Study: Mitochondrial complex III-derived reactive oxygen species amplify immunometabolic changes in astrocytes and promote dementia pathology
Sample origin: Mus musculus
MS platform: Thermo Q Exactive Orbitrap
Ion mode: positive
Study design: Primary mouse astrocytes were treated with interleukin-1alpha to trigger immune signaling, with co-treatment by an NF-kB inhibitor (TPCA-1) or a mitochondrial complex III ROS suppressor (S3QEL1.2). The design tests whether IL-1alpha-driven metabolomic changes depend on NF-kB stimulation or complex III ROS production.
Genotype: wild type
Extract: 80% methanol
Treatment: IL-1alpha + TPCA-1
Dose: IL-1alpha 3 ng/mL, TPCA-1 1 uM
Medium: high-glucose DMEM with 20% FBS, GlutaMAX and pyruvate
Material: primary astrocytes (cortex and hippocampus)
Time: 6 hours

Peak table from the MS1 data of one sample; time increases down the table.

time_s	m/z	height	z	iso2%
584	262.072	1.4e5	-	-
584	502.661	1.3e5	-	-
584	343.074	1.2e5	-	-
584	374.638	1.1e5	-	-
584	338.049	1.0e5	-	-
584	370.110	1.0e5	-	-
584	467.144	1.0e5	-	-
584	569.185	8.9e4	-	-
584	810.598	7.9e4	-	-
586	457.625	3.1e5	2	-
586	440.134	3.0e5	2	-
586	86.096	2.2e5	-	-
586	98.071	1.4e5	-	-
587	620.221	4.5e5	2	-
587	427.624	3.0e5	-	-
587	408.642	2.9e5	-	-
587	491.179	2.9e5	-	-
587	503.189	2.4e5	-	-
587	761.586	2.3e5	-	-
587	70.021	2.2e5	-	-
587	409.630	2.1e5	-	-
587	631.740	2.1e5	-	-
587	205.118	1.9e5	-	-
587	600.177	1.9e5	-	-
587	587.172	1.8e5	-	-
587	405.634	1.8e5	-	-
587	830.260	1.8e5	-	-
587	213.098	1.7e5	-	-
587	684.228	1.5e5	-	-
587	590.167	1.5e5	-	-
587	71.072	1.5e5	-	-
587	635.157	7.4e4	-	-
587	657.151	7.3e4	-	-
587	161.056	5.2e4	-	-
588	146.165	4.1e5	-	-
588	132.071	4.1e5	-	-
588	714.726	4.0e5	2	-
588	247.166	3.9e5	-	-
588	203.139	3.5e5	-	-
588	362.083	3.1e5	-	-
